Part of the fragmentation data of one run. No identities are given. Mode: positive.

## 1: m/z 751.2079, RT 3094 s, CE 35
(271.1098 66)
(433.2111 9)
(475.2368 3)
(503.3470 4)
(519.1849 100)

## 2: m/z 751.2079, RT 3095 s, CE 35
(271.0701 59)
(272.0752 10)
(433.1145 6)
(475.1550 3)
(503.3203 4)
(519.1828 100)
(520.1838 23)

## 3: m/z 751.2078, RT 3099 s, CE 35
(271.1482 66)
(433.0673 8)
(475.1494 3)
(503.2350 4)
(519.1531 100)
(665.1918 4)

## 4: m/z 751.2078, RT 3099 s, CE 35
(271.1121 58)
(272.1161 11)
(433.1303 7)
(475.1439 3)
(503.2865 4)
(519.1758 100)
(520.1691 28)

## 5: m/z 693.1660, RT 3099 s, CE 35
(271.0691 100)
(433.2836 3)
(475.2672 3)
(519.1761 38)
(607.1215 17)
(675.3331 4)

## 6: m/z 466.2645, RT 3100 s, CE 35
(136.9886 8)
(217.1667 6)
(240.9923 7)
(257.9812 6)
(258.8963 54)
(269.1932 8)
(277.0883 5)
(294.8722 100)
(312.8671 5)
(317.1500 8)
(330.0312 10)
(421.3316 36)
(422.2950 8)
(447.2804 11)
(448.3091 6)

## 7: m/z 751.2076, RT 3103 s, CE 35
(271.1109 58)
(272.1036 7)
(433.1085 6)
(475.1982 3)
(503.2397 5)
(519.1882 100)
(520.2672 17)

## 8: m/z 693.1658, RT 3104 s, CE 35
(271.0701 100)
(475.2439 4)
(519.1714 39)
(607.1329 15)

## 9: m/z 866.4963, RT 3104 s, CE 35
(264.0875 16)
(309.3608 33)
(367.3194 20)
(407.4234 47)
(556.0737 39)
(566.5800 51)
(597.9537 15)
(619.0151 31)
(704.5427 53)
(733.2570 15)
(743.6707 22)
(749.4682 30)
(822.3692 31)
(830.4803 34)
(848.9527 100)

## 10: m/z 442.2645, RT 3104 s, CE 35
(132.9988 5)
(144.9662 5)
(162.9683 6)
(240.9684 6)
(258.2529 9)
(258.9569 29)
(262.8830 22)
(292.2610 9)
(292.9345 50)
(294.9299 100)
(423.1357 5)
(423.8537 9)

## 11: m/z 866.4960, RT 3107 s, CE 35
(431.3357 53)
(482.3355 59)
(525.7429 40)
(645.2103 42)
(651.5032 100)
(667.3704 12)
(726.8350 44)
(731.5511 23)
(735.9804 78)
(796.7305 36)
(820.7789 47)
(823.8154 22)

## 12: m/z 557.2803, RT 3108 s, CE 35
(323.2257 15)
(390.4162 17)
(395.3520 20)
(404.1447 16)
(406.7440 15)
(418.4050 26)
(425.3786 23)
(436.3104 88)
(437.4117 17)
(444.4241 19)
(481.2524 23)
(485.2132 15)
(491.1237 14)
(494.4855 24)
(495.2447 14)
(513.5768 90)
(515.4529 19)
(525.0936 17)
(532.4026 22)
(538.3679 100)
(539.2226 97)
(542.4525 21)

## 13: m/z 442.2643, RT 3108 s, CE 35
(132.9951 6)
(144.9883 5)
(150.0163 3)
(162.8938 5)
(241.1615 4)
(258.2027 7)
(258.8605 34)
(262.1397 6)
(262.9787 19)
(277.0287 4)
(292.8320 64)
(294.9161 100)
(309.9536 5)
(423.3333 8)
(424.0075 12)
(424.6682 62)

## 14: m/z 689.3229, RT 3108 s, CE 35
(213.1540 7)
(357.1868 10)
(405.2413 5)
(480.2867 29)
(486.1505 10)
(509.4586 46)
(513.3266 6)
(517.0491 7)
(525.6340 16)
(531.2901 38)
(545.8680 22)
(603.4776 11)
(613.6595 5)
(627.4701 16)
(643.7393 19)
(645.3749 12)
(653.2884 31)
(657.3864 100)
(661.5729 22)
(671.1924 42)
(675.3023 18)

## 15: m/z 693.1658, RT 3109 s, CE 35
(271.0747 100)
(433.2476 3)
(501.2874 3)
(519.2469 33)
(607.1677 16)

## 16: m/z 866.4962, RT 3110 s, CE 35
(701.5841 23)
(760.8705 7)
(821.8570 46)
(838.7313 26)
(848.5339 100)

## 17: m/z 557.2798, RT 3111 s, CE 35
(252.8061 47)
(272.3015 25)
(293.3188 25)
(295.1553 25)
(339.2365 25)
(375.1976 27)
(395.2991 28)
(418.2505 47)
(436.1484 66)
(437.2814 35)
(444.4898 45)
(453.1125 25)
(470.2579 27)
(471.5409 33)
(493.2482 83)
(499.2988 32)
(511.3716 31)
(513.2420 100)
(521.2869 46)
(529.2574 26)
(538.6748 75)
(539.3732 43)

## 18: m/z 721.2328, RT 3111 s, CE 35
(271.0726 100)
(433.1029 45)
(559.3341 11)

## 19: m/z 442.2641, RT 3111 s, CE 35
(132.9448 4)
(144.9859 4)
(162.9678 7)
(240.8945 5)
(258.0923 6)
(258.8439 31)
(262.3023 8)
(262.9973 17)
(276.8367 4)
(292.1247 6)
(292.8998 49)
(294.9800 100)
(310.1700 3)
(423.3988 7)

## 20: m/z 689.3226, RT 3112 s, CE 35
(203.2252 14)
(225.2810 21)
(314.8455 25)
(381.4039 34)
(413.3112 28)
(417.4224 43)
(461.2723 13)
(464.9879 7)
(477.0545 12)
(485.5629 31)
(509.2827 11)
(519.5837 29)
(543.5433 12)
(578.1489 15)
(586.5936 41)
(629.1702 28)
(642.4292 20)
(650.9822 34)
(657.4971 100)
(661.3004 32)
(670.4860 25)
(671.5587 18)

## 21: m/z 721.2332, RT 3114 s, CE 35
(271.0968 100)
(433.1337 43)
(559.3139 10)

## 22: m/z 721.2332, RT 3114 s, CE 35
(271.0576 100)
(272.1036 12)
(433.1106 49)
(434.1613 9)
(559.2783 12)
(560.4001 3)

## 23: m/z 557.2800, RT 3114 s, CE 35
(189.2056 16)
(369.2589 15)
(375.4086 17)
(395.4149 76)
(417.5064 15)
(418.4403 19)
(421.2177 15)
(435.5303 15)
(436.3501 59)
(437.0766 22)
(444.7774 19)
(449.2979 16)
(482.9751 16)
(511.3200 23)
(513.2065 100)
(525.3408 23)
(529.3907 16)
(535.8425 20)
(538.8244 75)
(539.5498 47)
(542.5870 19)
(547.6649 31)

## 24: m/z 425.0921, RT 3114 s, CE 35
(230.9368 21)
(248.8554 22)
(260.7932 7)
(273.1041 4)
(303.0730 12)
(370.8805 5)
(381.2297 3)
(389.0461 51)
(406.3112 22)
(407.0573 100)
(415.3256 4)

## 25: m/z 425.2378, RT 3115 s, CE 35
(126.9937 6)
(212.9286 3)
(230.9485 28)
(248.8463 25)
(261.0495 5)
(273.1224 4)
(284.9752 5)
(302.8554 21)
(320.8766 8)
(371.1074 5)
(388.3881 6)
(389.0253 46)
(406.3924 26)
(407.0668 100)

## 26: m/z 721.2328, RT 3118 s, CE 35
(271.0970 100)
(433.0869 42)
(559.2332 9)

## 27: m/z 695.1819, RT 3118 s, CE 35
(299.0956 6)
(315.1329 100)
(477.2097 6)
(519.2028 5)
(563.1506 38)
(609.1567 8)

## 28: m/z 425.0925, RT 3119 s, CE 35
(126.8873 6)
(230.9990 29)
(249.0316 13)
(260.8033 5)
(285.0070 4)
(302.9709 15)
(320.8530 5)
(388.9584 47)
(406.3543 26)
(407.0639 100)

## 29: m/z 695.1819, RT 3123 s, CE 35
(299.0719 8)
(315.1619 100)
(477.1741 5)
(519.1995 4)
(563.2724 40)
(609.1494 7)

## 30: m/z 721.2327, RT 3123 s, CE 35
(271.0922 100)
(433.0888 51)
(559.2149 12)

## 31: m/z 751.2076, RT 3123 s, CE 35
(271.1053 100)
(433.1578 3)
(503.2366 13)
(519.1423 94)

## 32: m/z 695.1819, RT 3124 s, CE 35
(299.1465 7)
(315.1327 100)
(316.1225 16)
(477.1262 4)
(519.1143 3)
(563.1612 38)
(564.2587 10)
(609.1064 8)

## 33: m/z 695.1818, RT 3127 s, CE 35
(299.0961 7)
(315.1539 100)
(477.1194 5)
(519.2248 4)
(563.2160 41)
(609.1382 8)

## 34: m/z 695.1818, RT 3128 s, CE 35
(299.1401 8)
(315.1396 100)
(316.1007 22)
(477.1157 5)
(519.1818 4)
(563.2153 41)
(564.2624 13)
(609.1247 8)

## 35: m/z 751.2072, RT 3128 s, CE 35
(271.0724 97)
(433.1473 4)
(503.2330 14)
(519.1414 100)

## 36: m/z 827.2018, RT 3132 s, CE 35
(271.0649 62)
(291.1696 5)
(433.0934 6)
(519.1385 100)
(579.2477 5)
(651.1818 5)

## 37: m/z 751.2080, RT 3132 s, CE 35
(233.0517 5)
(271.0900 97)
(433.1339 6)
(475.1888 3)
(503.2827 11)
(519.1152 100)

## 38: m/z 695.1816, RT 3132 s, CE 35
(299.0964 6)
(315.1408 100)
(316.1339 16)
(477.1188 5)
(519.2190 4)
(563.1371 39)
(564.2059 11)
(609.1607 9)

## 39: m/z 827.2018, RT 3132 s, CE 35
(271.0897 55)
(291.1718 5)
(433.1228 6)
(519.1970 100)
(520.1879 6)
(579.2125 6)
(651.2148 5)

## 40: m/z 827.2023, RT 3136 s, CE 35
(271.0842 57)
(291.1697 5)
(433.1721 8)
(519.1657 100)
(579.2638 5)
(651.3045 3)

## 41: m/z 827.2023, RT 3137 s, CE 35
(271.0966 51)
(291.2186 4)
(433.1376 6)
(519.1832 100)
(520.2011 4)
(579.1469 6)
(651.1959 3)

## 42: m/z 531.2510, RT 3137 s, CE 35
(261.1608 25)
(383.3046 3)
(473.2880 38)
(513.2078 100)

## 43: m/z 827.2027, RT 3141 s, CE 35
(271.0392 64)
(291.0736 4)
(433.1542 7)
(475.1555 3)
(519.2336 100)
(579.2607 4)
(651.2597 4)

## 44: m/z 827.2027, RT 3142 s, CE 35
(271.0828 50)
(291.1849 4)
(433.1249 7)
(519.1900 100)
(520.2346 3)
(579.1990 5)
(651.2488 4)

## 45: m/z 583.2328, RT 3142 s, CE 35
(253.1991 9)
(313.1230 7)
(359.0906 71)
(443.0897 54)
(461.2332 28)
(481.1661 11)
(499.1552 5)
(547.1733 8)
(565.1578 100)

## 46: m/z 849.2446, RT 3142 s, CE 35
(271.1329 40)
(433.2088 6)
(519.1409 100)
(565.1343 11)
(583.3492 8)
(600.9766 4)
(763.2853 4)
(787.2857 21)
(813.1836 7)
(831.2347 64)

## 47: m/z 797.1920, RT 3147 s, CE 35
(261.1216 3)
(271.0436 54)
(433.1127 7)
(519.1472 100)
(549.2729 7)
(651.2830 3)

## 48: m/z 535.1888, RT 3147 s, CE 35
(263.1480 17)
(271.2645 3)
(287.0602 18)
(327.2177 7)
(405.1801 100)
(449.2772 7)
(491.4100 9)
(499.3266 6)
(502.8624 6)
(516.2843 17)
(517.3781 70)
(519.3212 3)

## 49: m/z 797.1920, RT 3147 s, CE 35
(261.0609 3)
(271.1010 50)
(433.1414 6)
(519.1770 100)
(520.1463 8)
(549.1834 6)
(651.2017 4)
(711.1171 3)

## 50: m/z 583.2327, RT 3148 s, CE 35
(253.1821 10)
(313.2415 9)
(359.0939 88)
(442.1051 4)
(443.1808 63)
(461.1564 37)
(480.4916 3)
(481.2708 14)
(499.2734 4)
(519.2502 4)
(547.0563 14)
(564.3915 16)
(565.3417 100)

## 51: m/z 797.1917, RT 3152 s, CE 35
(261.1776 4)
(271.0626 57)
(433.1558 7)
(519.1979 100)
(549.1943 6)
(651.2129 4)

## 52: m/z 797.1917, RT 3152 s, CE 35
(261.1661 4)
(271.0632 48)
(433.1455 6)
(475.2321 3)
(519.1520 100)
(520.2114 5)
(549.1533 6)
(651.2459 4)

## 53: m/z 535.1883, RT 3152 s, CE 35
(263.2495 25)
(287.0399 7)
(327.1267 8)
(405.2731 100)
(516.4192 8)
(517.2631 55)

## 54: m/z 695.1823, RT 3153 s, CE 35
(299.1027 8)
(315.2031 100)
(447.2009 5)
(563.1482 48)

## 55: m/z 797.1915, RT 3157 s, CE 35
(261.0800 4)
(271.0930 56)
(433.1183 7)
(475.2031 4)
(519.1780 100)
(549.2294 6)
(651.2652 4)

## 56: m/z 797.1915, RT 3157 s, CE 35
(261.1787 3)
(271.1025 51)
(272.1857 3)
(433.1018 5)
(519.1732 100)
(520.1738 11)
(549.1888 5)
(651.2050 4)

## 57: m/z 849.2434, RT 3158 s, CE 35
(271.0504 49)
(433.1422 9)
(519.1417 100)
(565.2899 7)
(583.2690 7)
(601.2874 4)
(787.2399 15)
(813.1508 5)
(830.6743 9)
(831.3063 40)

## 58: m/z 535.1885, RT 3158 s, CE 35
(263.1224 39)
(271.1784 4)
(287.2584 12)
(327.0973 4)
(345.1799 5)
(355.0201 4)
(372.3667 4)
(373.4313 3)
(405.2079 98)
(449.2685 3)
(452.3917 3)
(472.6815 3)
(473.5471 3)
(489.1396 6)
(490.5007 3)
(491.3337 5)
(499.1933 4)
(503.5319 4)
(504.7051 6)
(512.3032 4)
(517.1398 100)
(525.5004 8)

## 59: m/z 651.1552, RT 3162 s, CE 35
(271.0940 100)
(433.1948 6)
(475.2393 3)
(519.1179 56)
(565.2235 6)

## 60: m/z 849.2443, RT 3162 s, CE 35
(271.1203 57)
(433.2201 6)
(519.1821 100)
(565.2523 4)
(583.2382 7)
(601.2717 5)
(787.1807 14)
(813.0959 4)
(831.2574 47)

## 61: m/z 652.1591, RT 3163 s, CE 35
(271.0753 100)
(272.1353 14)
(433.0998 4)
(519.1437 63)
(520.2252 14)
(565.1022 6)

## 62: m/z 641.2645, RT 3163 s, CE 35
(301.3359 3)
(302.1329 7)
(303.1791 12)
(339.1531 6)
(345.0885 4)
(393.2477 3)
(459.1755 4)
(465.2750 14)
(479.3115 3)
(507.1797 6)
(508.1567 4)
(580.4540 3)
(587.4418 4)
(597.3833 7)
(604.4288 4)
(605.2498 11)
(608.2146 3)
(613.6923 6)
(616.3196 4)
(622.3893 48)
(623.4227 100)
(629.2919 4)

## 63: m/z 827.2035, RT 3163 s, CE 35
(271.1088 96)
(291.2224 6)
(301.1052 22)
(313.2359 5)
(519.2404 100)
(549.2603 25)
(579.2637 16)
(681.1973 4)
(702.8292 3)
(741.2388 4)
(808.5462 3)
(809.3348 8)

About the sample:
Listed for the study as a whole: Petroselinum crispum, blank sample
MS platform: LTQ-FT (Thermo Fisher Scientific)
Run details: tissue: shoot; cultivar: Paramount; treatment: cultivation shelf grown, 15N labeled; organism: Petroselinum crispum
Dataset: LC-MS analysis of parsley
